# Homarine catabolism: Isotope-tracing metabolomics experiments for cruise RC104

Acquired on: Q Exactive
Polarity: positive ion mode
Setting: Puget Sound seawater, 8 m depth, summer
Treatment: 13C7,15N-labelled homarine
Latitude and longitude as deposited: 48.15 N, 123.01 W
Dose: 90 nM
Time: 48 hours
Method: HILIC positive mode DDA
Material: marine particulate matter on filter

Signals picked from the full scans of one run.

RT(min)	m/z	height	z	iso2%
14.10	352.9796	1.0e4	-	-
14.10	344.9548	1.0e4	-	-
14.10	196.9750	9.0e3	-	-
14.10	254.9653	8.9e3	-	-
14.10	130.1338	8.3e3	-	-
14.13	267.9760	2.3e4	-	-
14.13	220.9193	1.5e4	-	-
14.13	145.9341	1.3e4	-	-
14.13	127.0389	1.2e4	-	-
14.13	294.9784	7.7e3	-	-
14.15	165.0638	4.9e4	-	-
14.15	186.9438	1.4e4	-	-
14.15	106.0527	1.1e4	-	-
14.17	233.9801	2.3e4	-	-
14.17	278.0631	2.1e4	-	-
14.17	684.2547	1.2e4	-	-
14.17	398.9669	1.1e4	-	-
14.17	245.1128	9.8e3	-	-
14.17	83.0657	8.8e3	-	-
14.17	203.9554	8.4e3	-	-
14.20	186.1850	8.3e3	-	-
14.24	97.0845	7.9e3	-	-
14.24	166.0732	7.8e3	-	-
14.27	348.9666	3.9e4	-	-
14.27	596.2389	2.5e4	-	-
14.27	240.9562	2.0e4	-	-
14.27	364.9444	1.7e4	-	-
14.27	242.9767	1.6e4	-	-
14.27	143.0394	1.2e4	-	-
14.27	186.0357	9.5e3	-	-
14.29	386.9310	1.3e4	-	-
14.29	350.9641	1.3e4	-	-
14.29	159.0075	1.2e4	-	-
14.29	297.8970	1.1e4	-	-
14.29	142.0036	8.0e3	-	-
14.32	270.1477	3.0e4	-	-
14.32	189.0901	2.3e4	-	-
14.32	186.0161	1.2e4	-	-
14.32	338.9235	9.1e3	-	-
14.32	117.0660	8.2e3	-	-
14.37	219.0471	1.0e4	-	-
14.39	115.0600	1.4e4	-	-
14.39	700.8686	1.3e4	-	-
14.41	226.1798	8.4e3	-	-
14.43	228.1955	5.1e4	-	-
14.43	116.0707	4.7e4	-	-
14.43	73.0766	4.5e4	-	-
14.43	136.0616	3.8e4	-	-
14.43	76.0762	2.6e4	-	-
14.43	100.0396	2.0e4	-	-
14.43	343.2949	1.6e4	-	-
14.43	91.0546	1.4e4	-	-
14.43	290.2684	1.3e4	-	-
14.43	90.0554	1.3e4	-	-
14.43	185.0765	1.1e4	-	-
14.43	102.0552	1.1e4	-	-
14.43	158.1537	9.9e3	-	-
14.46	235.9501	3.0e4	-	-
14.46	510.8456	1.9e4	-	-
14.46	195.9585	1.7e4	-	-
14.46	153.9569	1.6e4	-	-
14.46	256.2630	1.5e4	-	-
14.46	369.9662	1.1e4	-	-
14.46	294.9457	1.0e4	-	-
14.46	172.1522	9.8e3	-	-
14.46	71.0691	8.4e3	-	-
14.46	492.3231	8.2e3	-	-
14.46	139.9788	7.7e3	-	-
14.48	395.9509	1.9e4	-	-
14.48	251.9151	1.9e4	-	-
14.48	464.8762	1.8e4	-	-
14.48	261.0367	1.5e4	-	-
14.48	247.0199	1.4e4	-	-
14.48	609.8614	1.3e4	-	-
14.48	483.9072	1.2e4	-	-
14.48	133.0558	8.8e3	-	-
14.48	160.0226	7.9e3	-	-
14.50	469.9179	3.7e4	-	-
14.50	712.9515	3.4e4	-	-
14.50	246.0275	3.1e4	-	-
14.50	296.9717	2.4e4	-	-
14.50	133.4253	1.5e4	-	-
14.50	462.9781	1.5e4	-	-
14.50	132.6316	1.4e4	-	-
14.50	416.0788	1.1e4	-	-
14.50	83.0380	9.7e3	-	-
14.50	89.0601	9.5e3	-	-
14.50	584.8125	8.3e3	-	-
14.52	261.0040	5.5e4	-	-
14.52	293.9904	4.8e4	-	-
14.52	365.0191	4.8e4	-	-
14.52	713.8853	3.3e4	-	-
14.52	699.9052	2.6e4	-	-
14.52	577.9719	2.3e4	-	-
14.52	134.0319	2.1e4	-	-
14.52	496.8648	1.8e4	-	-
14.52	115.0588	1.5e4	-	-
14.52	81.5210	1.5e4	-	-
14.52	421.9013	1.5e4	-	-
14.52	296.9344	1.3e4	-	-
14.52	826.9817	1.3e4	-	-
14.52	391.0460	1.2e4	-	-
14.52	485.8949	1.2e4	-	-
14.52	585.8617	1.1e4	-	-
14.52	170.0268	9.4e3	-	-
14.52	600.8880	8.9e3	-	-
14.52	205.9978	8.5e3	-	-
14.52	101.0348	7.9e3	-	-
14.55	294.9373	5.4e4	-	-
14.55	161.0588	5.2e4	-	-
14.55	345.9882	4.8e4	-	-
14.55	276.0525	4.1e4	-	-
14.55	252.9640	3.7e4	-	-
14.55	249.0180	3.2e4	-	-
14.55	339.3445	2.4e4	-	-
14.55	535.5057	2.4e4	-	-
14.55	625.8390	1.6e4	-	-
14.55	252.0128	1.5e4	-	-
14.55	699.8061	1.5e4	-	-
14.55	279.9606	1.4e4	-	-
14.55	461.9272	1.2e4	-	-
14.55	222.9867	1.1e4	-	-
14.55	128.0706	9.8e3	-	-
14.55	353.9277	9.4e3	-	-
14.55	579.8700	8.3e3	-	-
14.57	367.9704	5.4e4	-	-
14.57	261.9966	5.1e4	-	-
14.57	826.8838	4.8e4	-	-
14.57	103.0506	4.2e4	-	-
14.57	650.4993	4.1e4	1	-
14.57	232.9990	2.9e4	-	-
14.57	278.0113	2.8e4	-	-
14.57	690.9692	2.8e4	-	-
14.57	584.9109	2.5e4	-	-
14.57	220.0233	2.5e4	-	-
14.57	448.8984	2.2e4	-	-
14.57	436.8782	1.7e4	-	-
14.57	765.9923	1.6e4	-	-
14.57	551.8719	1.6e4	-	-
14.57	370.9015	1.5e4	-	-
14.57	222.9673	1.2e4	-	-
14.57	621.0334	1.2e4	-	-
14.57	268.9505	1.2e4	-	-
14.57	355.3676	1.0e4	-	-
14.57	187.1261	1.0e4	-	-
14.57	369.9546	9.9e3	-	-
14.57	427.9645	9.8e3	-	-
14.57	179.0536	8.5e3	-	-
14.59	765.4930	5.5e4	1	31
14.59	880.4868	5.3e4	1	29
14.59	367.9579	4.8e4	-	-
14.59	597.9580	4.1e4	-	-
14.59	310.9520	3.2e4	-	-
14.59	511.8946	2.5e4	-	-
14.59	711.9873	2.4e4	-	-
14.59	409.9312	2.3e4	-	-
14.59	828.8798	1.8e4	-	-
14.59	827.9448	1.6e4	-	-
14.59	874.4450	1.3e4	-	-
14.59	367.0066	1.3e4	-	-
14.59	824.4874	1.3e4	-	-
14.59	817.9461	1.2e4	-	-
14.59	409.9681	1.2e4	-	-
14.59	252.0214	1.2e4	-	-
14.59	186.1850	9.5e3	-	-
14.59	601.8517	8.5e3	-	-
14.61	318.9909	6.2e4	1	-
14.61	262.0338	6.0e4	-	-
14.61	364.0136	5.2e4	-	-
14.61	482.9642	4.8e4	-	-
14.61	60.0581	4.3e4	-	-
14.61	73.5323	4.2e4	-	-
14.61	596.9936	2.1e4	-	-
14.61	179.0095	2.0e4	-	-
14.61	336.0011	1.9e4	-	-
14.61	115.0600	1.6e4	-	-
14.61	254.9724	1.5e4	-	-
14.61	115.0948	1.3e4	-	-
14.61	193.1333	1.0e4	-	-
14.61	133.0563	9.3e3	-	-
14.63	177.9478	2.9e4	-	-
14.63	231.9942	2.0e4	-	-
14.63	814.8996	1.8e4	-	-
14.63	76.0762	1.2e4	-	-
14.63	234.1849	1.2e4	-	-
14.63	239.0178	1.1e4	-	-
14.63	175.1227	9.6e3	-	-
14.63	347.9837	9.4e3	-	-
14.63	156.9838	8.7e3	-	-
14.66	222.0081	5.4e4	1	-
14.66	264.0130	3.5e4	-	-
14.66	470.8806	3.4e4	1	-
14.66	422.8976	1.8e4	-	-
14.66	228.2319	1.7e4	-	-
14.66	353.9971	1.7e4	-	-
14.66	222.0109	1.6e4	-	-
14.66	280.9574	1.3e4	-	-
14.66	114.1045	1.1e4	-	-
14.66	293.9449	1.0e4	-	-
14.66	179.0635	9.4e3	-	-
